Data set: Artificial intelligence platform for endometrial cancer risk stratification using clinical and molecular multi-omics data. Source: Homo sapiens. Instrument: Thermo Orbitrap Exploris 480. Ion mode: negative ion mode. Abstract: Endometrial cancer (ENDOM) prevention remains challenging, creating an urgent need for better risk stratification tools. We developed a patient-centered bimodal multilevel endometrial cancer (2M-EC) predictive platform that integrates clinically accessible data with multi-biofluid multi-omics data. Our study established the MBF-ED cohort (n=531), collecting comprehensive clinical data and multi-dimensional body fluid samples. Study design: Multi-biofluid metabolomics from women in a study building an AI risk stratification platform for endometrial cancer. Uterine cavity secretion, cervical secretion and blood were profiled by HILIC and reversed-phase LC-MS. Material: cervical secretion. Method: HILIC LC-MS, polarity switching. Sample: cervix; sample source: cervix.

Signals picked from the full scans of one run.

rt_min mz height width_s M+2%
3.63 457.267 4.3e5 5 -
3.63 518.286 3.8e5 5 -
3.64 185.166 1.7e6 6 -
3.64 833.518 1.4e6 6 -
3.64 502.294 7.6e5 6 -
3.64 287.114 6.7e5 7 -
3.64 311.159 5.8e5 7 -
3.64 284.268 5.6e5 44 -
3.64 361.126 4.5e5 12 -
3.64 558.334 4.0e5 5 -
3.64 314.134 3.3e5 7 -
3.64 429.243 3.0e5 19 -
3.64 360.160 2.8e5 9 -
3.64 760.513 2.4e5 5 -
3.65 281.249 2.3e6 43 -
3.65 492.256 7.2e5 6 -
3.65 350.170 4.0e5 7 -
3.65 124.040 3.3e5 20 -
3.65 251.138 3.0e5 7 -
3.65 556.318 2.9e5 5 -
3.65 560.298 2.6e5 6 -
3.66 423.108 1.0e6 10 -
3.66 301.070 6.4e5 14 -
3.66 342.019 4.3e5 23 -
3.66 494.325 3.3e5 7 -
3.66 171.139 3.0e5 12 -
3.67 504.309 2.6e6 6 -
3.67 243.135 8.2e5 5 -
3.67 142.066 7.1e5 6 -
3.67 210.017 6.4e5 14 -
3.67 130.087 5.7e5 9 -
3.67 568.362 3.7e5 7 -
3.67 169.123 2.3e5 5 -
3.68 578.346 2.4e6 5 -
3.68 229.119 1.3e6 7 -
3.68 254.034 9.5e5 7 -
3.68 186.056 6.3e5 7 -
3.68 168.030 3.8e5 7 -
3.68 297.243 2.2e5 45 -
3.69 524.278 1.3e6 5 -
3.69 87.045 3.9e5 46 -
3.69 510.213 3.8e5 5 -
3.69 409.236 3.1e5 5 -
3.69 568.398 2.8e5 5 -
3.69 435.252 2.3e5 5 -
3.69 532.300 2.3e5 17 -
3.69 531.305 2.2e5 4 -
3.71 75.009 9.2e5 7 -
3.71 492.346 7.5e5 5 -
3.71 366.146 5.1e5 6 -
3.71 566.383 5.0e5 5 -
3.71 314.208 4.5e5 6 -
3.71 112.040 4.1e5 53 -
3.71 340.188 3.2e5 6 -
3.71 169.062 2.8e5 14 -
3.71 636.349 2.4e5 4 -
3.72 87.009 8.5e5 3 -
3.72 273.145 4.9e5 7 -
3.72 552.331 3.9e5 5 -
3.72 540.331 3.7e5 5 -
3.72 494.362 2.7e5 7 -
3.72 115.076 2.6e5 54 -
3.73 502.294 7.4e5 5 -
3.73 108.020 4.1e5 7 -
3.73 315.132 3.9e5 5 -
3.73 203.050 3.9e5 9 -
3.73 198.113 3.9e5 8 -
3.73 250.951 3.7e5 8 -
3.73 344.219 3.1e5 11 -
3.73 152.023 3.0e5 7 -
3.73 562.313 2.2e5 7 -
3.74 116.928 1.0e6 4 -
3.74 228.124 8.0e5 7 -
3.74 98.028 4.2e5 3 -
3.74 259.130 3.7e5 9 -
3.74 261.091 3.6e5 5 -
3.74 249.088 2.6e5 6 -
3.74 596.305 2.5e5 13 -
3.75 540.367 8.6e5 5 -
3.75 236.004 3.4e5 9 -
3.75 466.296 3.2e5 6 -
3.75 362.175 2.3e5 5 -
3.76 477.282 1.1e6 5 -
3.76 144.067 6.9e5 7 -
3.77 466.330 1.7e6 6 -
3.77 309.101 3.4e5 5 -
3.78 452.278 2.5e6 5 4
3.78 273.128 2.1e6 5 5
3.78 235.109 1.0e6 6 -
3.78 73.030 7.3e5 29 -
3.78 158.082 4.5e5 6 -
3.78 127.001 2.2e5 31 -
3.80 313.119 4.8e5 13 -
3.80 246.135 4.2e5 8 -
3.81 450.263 6.2e5 5 -
3.81 275.104 6.0e5 6 -
3.81 242.140 4.9e5 6 -
3.82 103.040 9.5e5 19 -
3.82 452.313 3.5e5 5 -
3.82 143.108 3.3e5 9 -
3.82 98.028 3.2e5 9 -
3.83 448.307 2.9e6 9 5
3.83 252.088 5.0e5 7 -
3.85 116.929 9.5e5 8 -
3.85 340.188 5.8e5 6 -
3.85 349.077 4.4e5 3 -
3.85 713.474 2.6e5 5 45
3.86 265.119 1.1e6 6 -
3.86 122.025 9.4e5 6 -
3.86 221.093 3.4e5 6 -
3.86 388.087 2.6e5 3 -
3.87 210.038 1.0e6 4 -
3.87 122.976 6.8e5 11 -
3.88 327.029 3.0e5 4 -
3.88 823.822 2.9e5 4 -
3.89 216.124 3.1e6 6 -
3.89 91.029 3.0e6 2 -
3.89 379.087 1.6e6 7 -
3.89 352.051 5.2e5 7 -
3.89 171.150 4.9e5 5 -
3.89 478.241 4.4e5 4 -
3.91 325.032 7.6e5 8 -
3.91 557.136 5.0e5 4 -
3.91 300.193 3.0e5 2 -
3.92 100.934 6.5e5 23 -
3.93 89.018 1.8e6 5 -
3.93 243.968 1.8e6 8 -
3.93 298.990 7.0e5 11 -
3.93 194.046 4.3e5 5 -
3.94 148.991 8.3e5 10 -
3.94 99.926 5.9e5 9 -
3.96 202.041 1.7e6 9 -
3.96 223.009 1.6e6 10 -
3.96 223.016 1.1e6 10 -
3.96 201.032 6.0e5 7 -
3.96 293.023 5.9e5 3 -
3.96 341.036 4.0e5 9 -
3.97 431.258 5.5e5 6 -
3.98 111.020 2.1e6 6 -
3.98 155.010 8.2e5 6 -
3.98 119.035 6.6e5 13 -
3.98 146.983 4.5e5 11 -
3.98 313.051 4.1e5 6 -
3.99 222.011 1.5e6 10 -
3.99 115.021 6.5e5 7 -
3.99 219.010 4.6e5 6 -
4.01 89.004 1.3e6 7 -
4.01 229.119 9.5e5 7 -
4.01 72.993 7.7e5 11 -
4.01 112.986 4.0e5 22 -
4.01 80.917 3.2e5 5 -
4.02 259.130 1.9e6 8 -
4.02 89.039 1.1e6 8 -
4.02 88.981 8.1e5 9 -
4.02 215.104 8.0e5 7 -
4.02 197.130 4.3e5 4 -
4.03 241.119 2.9e6 6 -
4.03 89.014 1.1e6 9 -
4.03 89.006 9.1e5 9 -
4.04 263.104 2.6e6 7 -
4.04 274.120 2.8e5 3 -
4.05 132.012 7.7e5 7 -
4.05 345.059 5.1e5 58 -
4.06 244.026 4.1e5 5 -
4.06 259.112 3.7e5 3 -
4.07 279.135 3.2e6 7 -
4.07 171.027 1.5e6 27 -
4.07 128.035 6.5e5 31 -
4.07 118.051 2.2e5 7 -
4.08 150.042 1.0e6 7 -
4.08 357.240 2.5e5 4 -
4.08 304.130 2.5e5 5 -
4.08 350.172 2.3e5 5 -
4.09 330.203 1.4e6 6 -
4.09 210.038 6.9e5 17 -
4.09 101.061 6.1e5 71 -
4.09 343.130 3.6e5 4 -
4.09 286.177 3.2e5 15 -
4.10 265.119 3.2e6 7 -
4.10 141.017 2.8e6 3 -
4.10 101.024 2.0e6 7 -
4.10 230.140 1.1e6 6 -
4.12 227.202 4.6e5 72 -
4.12 190.072 2.4e5 6 -
4.12 453.173 2.3e5 6 -
4.12 136.892 2.2e5 7 -
4.13 103.040 2.4e6 5 -
4.13 160.062 4.4e5 8 -
4.14 141.017 3.2e6 3 -
4.14 100.023 4.4e5 11 -
4.14 660.291 2.2e5 3 -
4.15 75.009 1.2e6 27 -
4.15 147.066 8.6e5 7 -
4.15 155.046 4.5e5 9 -
4.15 245.114 2.5e5 9 -
4.16 129.019 1.1e6 7 -
4.16 99.009 4.7e5 7 -
4.16 174.017 4.1e5 7 -
4.17 235.039 4.9e5 6 -
4.17 87.045 2.3e5 45 -
